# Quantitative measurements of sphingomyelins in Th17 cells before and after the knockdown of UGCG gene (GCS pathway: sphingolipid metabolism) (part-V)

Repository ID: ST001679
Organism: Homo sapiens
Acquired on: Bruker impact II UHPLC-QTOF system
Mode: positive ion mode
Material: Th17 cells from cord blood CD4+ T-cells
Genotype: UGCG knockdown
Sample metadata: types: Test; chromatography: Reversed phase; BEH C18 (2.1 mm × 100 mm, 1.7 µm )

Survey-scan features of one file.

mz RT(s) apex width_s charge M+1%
806.504 378 1.6e3 4 1 59
627.530 378 1.6e3 4 - -
861.505 378 9.9e2 5 - -
667.451 378 9.8e2 15 - -
686.552 378 6.8e2 3 - -
538.516 379 4.7e3 4 1 38
892.293 379 4.6e3 4 1 77
746.621 379 4.1e3 4 1 57
783.632 379 1.2e3 7 1 60
868.426 379 1.1e3 4 - -
571.457 379 9.8e2 21 - -
664.814 379 9.1e2 5 - -
600.438 379 8.2e2 3 - -
646.520 379 7.1e2 6 - -
796.617 379 2.3e3 5 1 54
776.556 379 2.0e3 5 1 60
596.569 379 1.3e3 3 - -
445.117 379 7.9e2 40 - -
579.481 379 7.3e2 4 - -
371.314 379 6.9e2 6 - -
706.572 380 4.7e3 5 1 43
535.408 380 2.1e3 6 1 45
453.264 380 1.7e3 3 - -
819.594 380 1.1e3 14 - -
618.625 380 1.1e3 4 1 53
677.470 380 1.0e3 16 - -
835.567 380 9.1e2 9 - -
650.138 380 8.1e2 5 - -
798.085 380 7.5e2 6 - -
603.537 381 4.7e3 5 1 45
581.558 381 3.6e3 5 1 49
619.514 381 3.4e3 5 1 43
307.031 381 2.1e3 9 - -
757.617 381 1.5e3 6 - -
679.475 381 1.3e3 43 - -
793.524 381 1.0e3 7 - -
428.238 381 8.1e2 27 - -
289.254 381 7.0e2 10 - -
715.528 381 7.0e2 5 - -
754.583 381 2.8e3 3 1 33
687.454 381 2.4e3 4 1 60
357.299 381 1.8e3 5 - -
402.283 381 1.7e3 4 - -
794.602 381 8.6e2 3 - -
706.503 381 7.3e2 4 - -
788.516 382 1.8e3 6 1 54
671.480 382 1.6e3 4 1 35
775.539 382 1.4e3 5 - -
806.473 382 1.0e3 7 - -
529.458 382 9.4e2 3 - -
810.557 382 8.4e2 6 - -
828.453 382 6.8e2 4 - -
887.556 382 2.6e3 5 1 53
756.490 382 2.0e3 5 1 49
809.648 382 1.8e3 7 1 63
809.385 382 1.4e3 4 1 50
508.373 382 1.0e3 42 - -
495.233 382 9.4e2 39 - -
844.426 382 9.3e2 6 - -
371.238 382 9.2e2 21 - -
796.520 382 8.5e2 5 - -
839.413 382 7.4e2 3 - -
773.493 382 7.1e2 4 - -
778.472 383 9.9e2 4 - -
852.430 383 9.8e2 3 - -
541.447 383 9.3e2 19 - -
804.484 383 8.7e2 36 - -
577.515 383 4.8e3 5 1 40
579.530 383 4.1e3 4 1 44
762.500 383 3.9e3 3 1 42
762.523 383 3.2e3 28 1 50
841.244 383 2.8e3 4 1 34
567.302 383 1.7e3 4 - -
780.454 383 1.6e3 5 1 49
849.273 383 1.4e3 6 1 58
818.412 383 1.4e3 4 - -
688.519 383 1.3e3 8 - -
787.325 383 1.2e3 4 - -
835.593 383 9.8e2 5 - -
913.572 383 8.7e2 6 - -
733.504 383 8.5e2 20 - -
826.349 383 8.2e2 2 - -
943.675 383 8.1e2 6 2 105
876.530 383 7.9e2 3 - -
828.350 383 7.7e2 3 - -
820.412 383 7.4e2 3 - -
839.246 384 2.1e3 4 1 43
729.093 384 1.8e3 4 1 64
786.537 384 1.7e3 5 1 50
662.589 384 1.5e3 4 1 54
686.553 384 1.4e3 5 - -
837.416 384 1.1e3 4 1 64
635.454 384 9.7e2 20 - -
839.468 384 7.7e2 3 - -
257.245 384 7.3e2 3 - -
317.302 384 7.2e2 40 - -
352.243 384 7.0e2 20 - -
608.605 384 3.0e3 5 1 42
595.409 384 2.5e3 5 1 42
731.093 384 2.2e3 3 1 55
879.737 384 1.3e3 3 1 55
412.263 384 1.0e3 69 - -
492.399 384 9.0e2 117 - -
258.276 384 7.2e2 9 - -
861.456 384 7.0e2 5 - -
580.437 385 2.8e3 4 - -
953.713 385 2.8e3 4 1 64
937.740 385 1.8e3 4 1 83
651.140 385 1.2e3 4 1 67
457.269 385 7.9e2 43 - -
800.612 385 1.8e3 6 1 51
601.418 385 1.2e3 4 - -
812.545 385 1.1e3 10 1 48
393.293 385 9.2e2 113 - -
668.258 386 3.0e3 4 1 63
748.526 386 1.0e3 4 - -
311.292 386 7.0e2 3 - -
921.664 386 9.6e2 7 2 107
848.266 386 9.2e2 3 - -
261.145 386 7.5e2 4 - -
796.616 387 1.6e3 5 1 57
326.206 387 1.4e3 23 - -
568.415 387 1.0e3 4 - -
795.567 387 9.4e2 5 - -
789.543 387 9.3e2 21 - -
551.437 387 8.7e2 7 - -
431.238 387 8.4e2 47 - -
325.318 387 8.4e2 3 - -
350.147 387 7.2e2 11 - -
577.402 387 6.8e2 3 - -
778.570 388 2.6e3 5 1 58
838.627 388 2.4e3 5 1 57
560.518 388 2.2e3 4 - -
740.551 388 1.4e3 5 - -
814.555 388 1.2e3 34 - -
593.501 388 1.1e3 13 - -
768.631 388 8.5e2 4 - -
655.467 388 7.1e2 4 - -
530.169 388 7.0e2 12 - -
540.533 388 6.9e2 3 - -
744.166 388 7.6e2 5 - -
682.609 388 7.3e2 7 - -
559.514 389 3.6e3 5 - -
575.489 389 2.8e3 5 1 43
750.587 389 2.1e3 9 1 31
655.422 389 1.9e3 5 1 60
757.540 389 9.5e2 2 - -
483.437 389 9.1e2 4 - -
291.054 389 7.8e2 40 - -
659.401 389 7.7e2 3 - -
568.402 389 1.0e3 4 - -
447.343 389 8.3e2 45 - -
703.505 389 8.2e2 7 - -
458.344 389 6.9e2 25 - -
629.547 389 6.9e2 5 - -
792.548 390 2.7e3 5 1 54
275.256 390 9.3e2 90 - -
666.465 390 7.6e2 4 - -
555.366 390 7.3e2 6 - -
549.423 390 4.1e3 6 1 40
811.663 390 9.3e2 6 1 61
832.494 390 7.5e2 5 - -
714.583 390 7.4e2 6 - -
297.238 390 7.4e2 30 - -
808.523 391 2.0e3 5 1 58
899.651 391 9.5e2 10 2 96
644.579 391 7.8e2 5 - -
469.390 391 7.0e2 7 - -
772.617 391 4.6e3 8 1 53
784.557 391 3.9e3 5 1 46
618.563 391 1.8e3 5 1 51
291.016 391 1.3e3 143 - -
692.491 391 1.2e3 11 - -
877.637 391 1.1e3 8 1 57
812.540 391 6.8e2 9 - -
768.583 392 4.1e3 5 1 45
485.299 392 7.4e2 24 - -
593.392 392 7.0e2 7 - -
666.635 392 1.1e3 4 - -
671.461 392 8.7e2 5 - -
706.505 392 8.5e2 5 - -
574.513 392 8.2e2 4 - -
430.178 392 8.0e2 16 - -
675.512 392 7.8e2 17 - -
810.554 393 2.1e3 6 1 55
803.659 393 1.2e3 7 - -
549.484 393 1.2e3 6 - -
878.139 393 1.0e3 7 2 60
624.233 393 4.4e3 4 1 57
589.476 393 3.0e3 5 1 43
584.521 393 2.1e3 6 1 47
691.488 393 2.0e3 12 - -
782.508 393 1.4e3 5 1 54
878.541 393 1.0e3 5 - -
534.521 393 9.3e2 3 - -
670.556 393 8.4e2 15 - -
680.477 393 7.1e2 8 - -
822.600 393 7.0e2 16 - -
826.530 393 7.0e2 3 - -
587.363 394 7.1e2 7 - -
